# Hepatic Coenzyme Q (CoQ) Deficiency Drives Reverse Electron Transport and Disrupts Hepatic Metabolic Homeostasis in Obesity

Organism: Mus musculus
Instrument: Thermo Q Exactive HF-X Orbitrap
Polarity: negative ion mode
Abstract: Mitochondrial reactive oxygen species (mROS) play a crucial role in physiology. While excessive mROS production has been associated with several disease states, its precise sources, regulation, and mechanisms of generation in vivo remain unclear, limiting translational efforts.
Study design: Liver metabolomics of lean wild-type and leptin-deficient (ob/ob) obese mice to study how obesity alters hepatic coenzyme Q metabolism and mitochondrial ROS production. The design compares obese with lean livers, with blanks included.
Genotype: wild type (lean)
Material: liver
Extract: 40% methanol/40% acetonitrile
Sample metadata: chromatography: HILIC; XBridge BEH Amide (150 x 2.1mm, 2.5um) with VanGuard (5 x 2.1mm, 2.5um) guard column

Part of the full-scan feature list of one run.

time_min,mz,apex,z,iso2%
5.91,256.947,1.8e4,-,-
5.91,388.912,1.7e4,-,-
5.91,632.883,1.6e4,-,-
5.91,588.892,1.5e4,-,-
5.91,299.002,1.5e4,-,-
5.93,688.811,9.6e4,-,-
5.93,137.996,7.6e4,-,-
5.93,392.937,7.3e4,-,-
5.93,604.865,6.8e4,-,-
5.93,294.903,6.3e4,-,-
5.93,650.854,5.4e4,-,-
5.93,392.880,5.2e4,-,-
5.93,212.958,5.1e4,-,-
5.93,156.506,5.0e4,-,-
5.93,157.479,4.6e4,-,-
5.93,610.909,3.7e4,-,-
5.93,670.837,3.7e4,-,-
5.93,97.977,3.5e4,-,-
5.93,516.951,3.2e4,-,-
5.93,436.906,3.2e4,-,-
5.93,394.878,2.6e4,-,-
5.93,158.952,2.4e4,-,-
5.93,584.866,2.2e4,-,-
5.93,672.835,2.2e4,-,-
5.93,614.928,2.1e4,-,-
5.93,566.901,1.5e4,-,-
5.93,438.945,1.5e4,-,-
5.93,303.233,1.4e4,-,-
5.93,394.936,1.3e4,-,-
5.93,492.912,1.3e4,-,-
5.95,202.939,5.9e4,-,-
5.95,157.100,4.3e4,-,-
5.97,136.967,1.5e5,-,-
5.97,221.031,8.3e4,-,-
5.97,320.997,8.2e4,1,7
5.97,418.974,7.8e4,-,-
5.97,138.965,6.4e4,-,-
5.97,92.977,4.9e4,-,-
5.97,233.007,4.9e4,-,-
5.97,417.322,4.2e4,-,-
5.97,265.075,4.1e4,-,-
5.97,120.017,3.7e4,-,-
5.97,197.093,2.9e4,-,-
5.97,267.091,2.8e4,-,-
5.97,187.002,2.5e4,-,-
5.97,272.970,2.3e4,-,-
5.97,215.015,2.2e4,-,-
5.97,217.033,2.0e4,-,-
5.97,94.975,1.8e4,-,-
5.99,88.041,4.0e4,-,-
5.99,181.917,3.8e4,-,-
5.99,196.025,3.0e4,-,-
5.99,204.968,2.4e4,-,-
5.99,376.906,2.3e4,-,-
5.99,138.020,1.7e4,-,-
5.99,192.958,1.4e4,-,-
5.99,96.009,1.4e4,-,-
6.01,127.898,6.3e4,-,-
6.01,75.009,3.8e4,-,-
6.01,376.964,2.2e4,-,-
6.01,155.046,2.2e4,-,-
6.01,116.960,2.2e4,-,-
6.01,145.014,1.8e4,-,-
6.01,452.950,1.7e4,-,-
6.01,458.909,1.6e4,-,-
6.04,125.899,1.3e5,-,-
6.04,180.924,9.8e4,-,-
6.04,396.983,5.4e4,1,-
6.04,160.950,5.3e4,-,-
6.04,157.872,4.5e4,-,-
6.04,278.929,3.9e4,-,-
6.04,137.918,2.5e4,-,-
6.04,236.919,2.0e4,-,-
6.04,334.896,1.6e4,-,-
6.04,184.919,1.5e4,-,-
6.04,187.098,1.4e4,-,-
6.06,221.801,1.5e5,-,-
6.06,155.874,1.2e5,-,-
6.06,225.796,8.5e4,-,-
6.06,127.052,5.0e4,-,-
6.06,100.986,3.2e4,-,-
6.06,360.932,2.6e4,-,-
6.06,354.973,2.6e4,-,-
6.06,278.987,2.5e4,-,-
6.06,144.067,2.0e4,-,-
6.06,436.976,1.9e4,-,-
6.06,196.984,1.7e4,-,-
6.06,318.922,1.7e4,-,-
6.06,180.813,1.7e4,-,-
6.09,144.976,3.3e4,-,-
6.09,227.794,2.2e4,-,-
6.09,478.986,1.9e4,-,-
6.09,211.083,1.3e4,-,-
6.11,142.996,5.4e4,-,-
6.11,262.955,4.8e4,-,-
6.11,220.945,3.1e4,-,-
6.11,95.980,3.0e4,-,-
6.11,176.984,2.7e4,-,-
6.11,344.958,2.5e4,-,-
6.11,338.941,1.5e4,-,-
6.11,420.945,1.5e4,-,-
6.14,158.910,1.1e5,-,-
6.14,124.008,3.3e4,-,-
6.14,182.922,2.8e4,-,-
6.14,180.942,2.5e4,-,-
6.14,134.895,2.3e4,-,-
6.14,286.917,1.9e4,-,-
6.14,408.090,1.8e4,-,-
6.14,204.913,1.5e4,-,-
6.16,190.016,1.1e5,-,-
6.16,178.816,5.2e4,-,-
6.16,176.818,3.5e4,-,-
6.16,236.953,3.0e4,-,-
6.16,114.902,2.6e4,-,-
6.16,266.002,2.1e4,-,-
6.16,302.948,1.9e4,-,-
6.16,148.005,1.8e4,-,-
6.16,159.870,1.6e4,-,-
6.16,205.990,1.5e4,-,-
6.16,110.008,1.5e4,-,-
6.18,150.034,6.9e4,-,-
6.18,132.982,5.3e4,-,-
6.18,181.917,3.8e4,-,-
6.18,195.906,2.6e4,-,-
6.18,159.887,1.9e4,-,-
6.18,238.878,1.4e4,-,-
6.21,212.066,1.6e5,-,-
6.21,178.945,1.2e5,-,-
6.21,131.035,1.0e5,-,-
6.21,76.970,9.2e4,-,-
6.21,374.992,7.4e4,-,-
6.21,236.759,6.0e4,-,-
6.21,143.916,5.8e4,-,-
6.21,158.993,5.2e4,-,-
6.21,152.044,4.5e4,-,-
6.21,288.052,3.7e4,-,-
6.21,182.922,3.2e4,-,-
6.21,99.926,2.9e4,-,-
6.21,322.967,2.6e4,-,-
6.21,165.020,2.5e4,-,-
6.21,195.051,2.4e4,-,-
6.21,456.995,2.3e4,-,-
6.21,157.871,2.1e4,-,-
6.21,224.804,2.0e4,-,-
6.21,96.977,1.9e4,-,-
6.21,240.964,1.9e4,-,-
6.21,180.935,1.8e4,-,-
6.21,332.982,1.7e4,-,-
6.21,155.947,1.6e4,-,-
6.21,414.985,1.5e4,-,-
6.21,159.066,1.5e4,-,-
6.21,128.036,1.5e4,-,-
6.21,192.912,1.4e4,-,-
6.21,251.838,1.4e4,-,-
6.21,236.879,1.4e4,-,-
6.23,154.948,1.4e5,-,-
6.23,176.949,1.4e5,-,-
6.23,174.954,8.0e4,-,-
6.23,204.971,5.3e4,-,-
6.23,78.966,4.0e4,-,-
6.23,99.972,3.8e4,-,-
6.23,236.916,2.4e4,-,-
6.23,100.969,2.1e4,-,-
6.23,404.971,1.8e4,-,-
6.23,100.968,1.8e4,-,-
6.23,254.961,1.4e4,-,-
6.25,232.979,3.5e4,-,-
6.25,270.943,3.2e4,-,-
6.25,281.108,2.2e4,-,-
6.27,116.918,9.8e4,-,-
6.27,263.097,5.2e4,-,-
6.29,138.966,1.3e5,-,-
6.29,94.975,5.0e4,-,-
6.29,313.104,4.7e4,-,-
6.29,421.002,4.1e4,-,-
6.29,680.960,3.6e4,-,-
6.29,505.000,3.4e4,-,-
6.29,532.983,2.9e4,-,-
6.29,327.046,2.7e4,-,-
6.29,140.311,2.3e4,-,-
6.29,340.995,2.3e4,-,-
6.29,302.999,2.1e4,-,-
6.29,317.977,2.0e4,-,-
6.29,503.005,1.7e4,-,-
6.31,403.000,1.4e5,-,-
6.31,492.990,1.4e5,-,-
6.31,509.022,1.4e5,-,-
6.31,739.001,1.3e5,-,-
6.31,320.997,1.1e5,-,-
6.31,291.008,1.1e5,-,-
6.31,485.003,1.1e5,-,-
6.31,545.016,1.0e5,-,-
6.31,221.031,1.0e5,-,-
6.31,265.075,1.0e5,-,-
6.31,92.977,9.9e4,-,-
6.31,328.984,9.3e4,1,-
6.31,122.022,8.6e4,-,-
6.31,140.604,8.5e4,-,-
6.31,141.432,7.8e4,-,-
6.31,120.017,7.8e4,-,-
6.31,155.033,7.6e4,-,-
6.31,171.028,7.4e4,-,-
6.31,627.019,6.7e4,-,-
6.31,143.991,6.6e4,-,-
6.31,511.017,6.1e4,-,-
6.31,417.322,5.4e4,-,-
6.31,593.021,5.3e4,-,-
6.31,675.025,5.0e4,-,-
6.31,627.976,3.3e4,-,-
6.31,696.991,3.0e4,-,-
6.31,180.038,2.8e4,-,-
6.31,82.003,2.8e4,-,-
6.31,732.984,2.7e4,-,-
6.31,568.977,2.5e4,-,-
6.31,283.029,2.3e4,-,-
6.33,209.984,8.5e4,-,-
6.33,614.987,3.9e4,-,-
6.33,211.982,3.7e4,-,-
6.33,144.067,3.6e4,-,-
6.33,450.980,3.6e4,-,-
6.33,650.980,3.4e4,-,-
6.33,215.015,3.3e4,-,-
6.33,241.968,2.5e4,-,-
6.33,141.729,2.2e4,-,-
6.33,360.990,1.8e4,-,-
6.33,123.020,1.6e4,-,-
6.33,253.217,1.5e4,-,-
6.33,197.994,1.3e4,-,-
6.35,105.955,1.0e5,-,-
6.35,83.025,5.8e4,-,-
6.35,141.079,5.5e4,-,-
6.35,210.036,4.0e4,-,-
6.35,368.977,3.3e4,-,-
6.35,196.025,3.3e4,-,-
6.35,374.042,3.1e4,-,-
6.35,292.039,2.7e4,-,-
6.35,456.045,1.6e4,-,-
6.35,516.952,1.4e4,-,-
6.38,160.908,1.7e5,-,-
6.38,114.920,1.6e5,-,-
6.38,137.918,8.6e4,-,-
6.38,246.030,8.3e4,-,-
6.38,173.958,8.2e4,1,-
6.38,128.033,8.2e4,-,-
6.38,232.925,5.9e4,-,-
6.38,232.979,5.9e4,-,-
6.38,239.970,5.1e4,-,-
6.38,97.976,4.4e4,-,-
6.38,172.023,4.0e4,-,-
6.38,84.009,3.0e4,-,-
6.38,194.875,2.8e4,-,-
6.38,410.036,2.7e4,-,-
6.38,358.011,2.5e4,-,-
6.38,208.935,2.0e4,-,-
6.38,422.998,1.8e4,-,-
6.38,492.039,1.7e4,-,-
6.40,178.816,4.7e4,-,-
6.40,328.033,4.3e4,-,-
6.40,176.818,3.7e4,-,-
6.40,180.813,1.9e4,-,-
6.40,344.958,1.6e4,-,-
6.42,143.916,1.2e5,-,-
6.42,180.924,1.2e5,-,-
6.42,238.757,3.5e4,-,-
6.42,157.994,1.7e4,-,-
6.42,144.006,1.7e4,-,-
6.42,164.929,1.6e4,-,-
6.42,163.908,1.4e4,-,-
6.44,191.020,1.1e5,1,-
6.44,129.020,1.0e5,-,-
6.44,147.030,9.6e4,-,-
6.44,87.009,7.0e4,-,-
6.44,99.926,4.9e4,-,-
6.44,182.922,3.4e4,-,-
6.44,183.028,3.4e4,-,-
6.44,158.989,3.1e4,-,-
6.44,144.976,3.1e4,-,-
6.44,302.122,2.0e4,-,-
6.44,202.988,1.3e4,-,-
6.47,132.067,1.6e4,-,-
6.49,116.973,3.8e4,-,-
6.49,140.956,2.2e4,-,-
6.49,216.924,1.7e4,-,-
6.51,374.993,6.8e4,-,-
6.51,486.974,2.7e4,-,-
6.54,338.999,8.0e4,-,-
6.54,159.887,4.0e4,-,-
6.54,181.917,4.0e4,-,-
6.54,146.966,2.8e4,-,-
6.54,236.953,2.6e4,-,-
6.54,114.934,2.2e4,-,-
6.54,177.041,2.0e4,-,-
6.54,217.062,1.9e4,-,-
6.54,259.130,1.9e4,-,-
6.54,159.870,1.8e4,-,-
6.54,365.136,1.6e4,-,-
6.54,226.802,1.6e4,-,-
6.56,116.072,7.2e4,-,-
6.56,182.922,3.4e4,-,-
6.56,254.961,1.9e4,-,-
6.56,184.919,1.7e4,-,-
6.56,212.801,1.4e4,-,-
6.58,141.048,3.7e4,-,-
6.58,180.943,2.7e4,-,-
6.58,127.052,2.0e4,-,-
6.58,332.982,1.9e4,-,-
6.58,216.946,1.7e4,-,-
6.58,414.985,1.4e4,-,-
6.61,212.054,4.7e4,-,-
6.69,115.004,1.1e5,-,-
6.69,256.996,1.1e5,-,-
6.69,193.036,9.7e4,-,-
6.69,262.955,2.7e4,-,-
6.69,140.925,2.7e4,-,-
6.69,128.035,2.6e4,-,-
6.69,131.072,1.5e4,-,-
6.72,322.968,6.6e4,-,-
6.72,117.929,4.9e4,-,-
6.72,195.906,4.6e4,-,-
6.72,404.971,4.3e4,-,-
6.72,346.929,4.1e4,-,-
6.72,173.093,3.4e4,-,-
6.72,428.932,3.3e4,-,-
6.72,220.945,2.8e4,-,-
6.72,392.938,2.8e4,-,-
6.72,434.949,2.4e4,-,-
6.72,267.109,2.0e4,-,-
6.72,510.935,1.9e4,-,-
6.72,192.912,1.4e4,-,-
6.74,88.040,1.6e5,-,-
6.74,286.974,1.0e5,-,-
6.74,286.917,2.3e4,-,-
6.74,326.909,1.7e4,-,-
6.74,100.010,1.4e4,-,-
6.76,195.001,1.5e5,-,-
6.76,165.041,8.7e4,-,-
6.76,90.971,7.0e4,-,-
6.76,280.957,5.1e4,-,-
6.76,362.960,4.2e4,-,-
6.76,386.921,3.2e4,-,-
6.76,264.926,2.3e4,-,-
6.76,452.893,2.3e4,-,-
6.76,468.924,2.0e4,-,-
6.76,302.948,1.9e4,-,-
6.76,410.882,1.7e4,-,-
6.76,242.080,1.5e4,-,-
6.76,474.941,1.4e4,-,-
6.76,338.774,1.3e4,-,-
6.79,366.080,1.3e5,1,-
6.79,277.974,8.4e4,-,-
6.79,310.935,6.3e4,-,-
6.79,195.150,6.0e4,-,-
6.79,240.964,4.9e4,-,-
6.79,194.379,2.7e4,-,-
6.79,444.963,2.4e4,-,-
6.79,526.966,1.9e4,-,-
6.79,274.879,1.4e4,-,-
6.81,321.018,4.0e4,-,-
6.81,195.727,2.8e4,-,-
6.81,316.994,2.2e4,-,-
6.81,375.022,2.2e4,-,-
6.81,206.950,1.7e4,-,-
6.81,405.001,1.5e4,-,-
6.81,212.835,1.4e4,-,-
6.83,101.061,1.5e5,-,-
6.83,187.107,1.2e5,-,-
6.83,299.036,1.0e5,-,-
6.83,456.021,6.2e4,1,-
6.83,391.110,6.1e4,-,-
6.83,359.057,5.2e4,-,-
6.83,280.029,4.0e4,-,-
6.83,243.049,3.1e4,-,-
6.83,293.019,2.9e4,-,-
6.83,353.041,2.7e4,-,-
6.83,195.426,2.5e4,-,-
6.83,322.997,2.4e4,-,-
6.83,196.902,2.3e4,-,-
6.83,200.893,2.3e4,-,-
6.83,122.022,2.3e4,-,-
6.83,375.004,2.2e4,-,-
6.83,223.043,2.1e4,-,-
6.83,279.034,1.9e4,-,-
6.83,207.927,1.9e4,-,-
6.83,381.039,1.8e4,-,-
6.83,194.677,1.7e4,-,-
6.83,414.964,1.4e4,-,-
6.85,369.016,2.7e4,-,-
6.85,432.975,2.6e4,-,-
6.85,403.021,2.0e4,-,-
6.85,194.800,1.9e4,-,-
6.85,371.012,1.6e4,-,-
6.85,434.970,1.5e4,-,-
6.88,450.985,1.4e5,1,64
6.88,286.060,1.4e5,-,-
6.88,483.133,1.0e5,-,-
6.88,423.112,7.2e4,-,-
6.88,296.945,4.8e4,-,-
6.88,505.115,3.7e4,-,-
6.88,445.094,2.9e4,-,-
6.88,416.141,2.4e4,-,-
